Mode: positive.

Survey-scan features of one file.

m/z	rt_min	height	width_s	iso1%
102.096	7.71	2.8e1	23	-
113.025	7.71	7.1e0	4	-
110.020	7.73	2.6e1	7	-
102.028	7.73	9.8e0	4	-
202.007	7.73	5.1e0	5	-
238.073	7.75	3.6e1	4	-
117.962	7.75	1.0e1	5	-
143.962	7.75	1.8e1	11	-
126.967	7.75	6.1e0	4	-
269.088	7.76	2.8e1	4	-
149.956	7.76	8.1e0	4	-
169.982	7.77	1.9e1	5	-
258.892	7.78	1.8e1	7	-
271.088	7.78	1.3e1	5	-
162.153	7.78	8.1e0	3	-
165.988	7.79	9.7e0	3	-
117.936	7.79	5.1e0	3	-
159.972	7.80	1.4e1	4	-
145.970	7.80	9.1e0	3	-
112.521	7.80	8.1e0	3	-
100.009	7.80	6.1e0	3	-
112.966	7.80	1.5e1	2	-
242.895	7.80	9.1e0	2	-
185.990	7.84	2.1e1	5	-
139.991	7.84	1.9e1	4	-
102.034	7.84	6.1e0	5	-
111.523	7.86	1.5e1	12	-
184.989	7.86	1.9e1	3	-
149.958	7.86	1.2e1	4	-
185.998	7.87	1.9e1	6	-
110.522	7.87	6.1e0	6	-
639.252	7.88	3.5e1	2	-
201.010	7.88	3.3e1	5	-
301.255	7.88	3.0e1	6	-
682.269	7.88	1.2e1	6	-
223.994	7.88	8.1e0	3	-
531.307	7.89	2.7e1	5	-
679.262	7.89	1.1e1	4	-
101.072	7.89	5.1e0	3	-
257.235	7.90	2.1e1	7	-
112.019	7.91	4.5e1	19	-
115.968	7.91	2.1e1	26	-
602.358	7.91	1.2e1	7	-
140.999	7.91	1.0e1	4	-
169.977	7.91	1.9e1	8	-
156.970	7.91	1.2e1	5	-
620.211	7.91	6.1e0	5	-
102.030	7.92	7.1e0	8	-
144.979	7.92	6.1e0	4	-
147.968	7.92	5.1e0	5	-
182.990	7.94	4.2e1	7	-
111.986	7.94	1.9e1	5	-
113.020	7.94	9.1e0	6	-
241.886	7.95	1.7e1	5	-
112.965	7.95	1.3e1	6	-
115.971	7.97	2.1e1	13	-
547.268	7.97	6.1e0	4	-
301.263	7.98	2.4e1	6	-
679.282	7.98	1.4e1	6	-
145.936	7.98	1.3e1	5	-
607.315	7.98	1.0e1	7	-
184.987	7.99	1.2e1	4	-
213.896	7.99	5.7e0	6	-
143.964	8.00	1.5e1	7	-
130.011	8.00	8.4e0	3	-
145.964	8.00	8.1e0	5	-
242.896	8.01	7.5e0	4	-
638.237	8.03	2.9e1	3	-
184.994	8.03	1.4e1	6	-
274.870	8.06	6.1e0	5	-
100.017	8.06	6.1e0	7	-
155.004	8.07	4.1e1	8	-
113.014	8.07	9.1e0	7	-
112.980	8.07	6.1e0	4	-
254.912	8.07	6.1e0	4	-
126.962	8.08	8.2e0	6	-
199.011	8.08	5.1e0	4	-
130.013	8.08	5.1e0	6	-
139.994	8.10	2.5e1	7	-
185.986	8.11	1.7e1	4	-
142.970	8.13	1.4e1	3	-
116.971	8.13	6.1e0	4	-
111.986	8.13	2.6e1	4	-
110.024	8.14	3.1e1	12	-
112.018	8.15	4.6e1	6	-
110.021	8.15	3.0e1	14	-
169.986	8.15	1.8e1	3	-
201.010	8.16	3.2e1	7	-
241.894	8.16	2.3e1	5	-
143.969	8.16	1.7e1	3	-
140.998	8.16	1.2e1	8	-
156.005	8.16	6.4e0	4	-
184.996	8.18	1.6e1	4	-
137.990	8.18	9.8e0	9	-
117.963	8.19	1.0e1	5	-
153.013	8.19	5.1e0	3	-
186.966	8.19	4.6e1	7	-
158.007	8.19	1.1e1	7	-
110.527	8.19	5.1e0	4	-
185.993	8.20	1.9e1	4	-
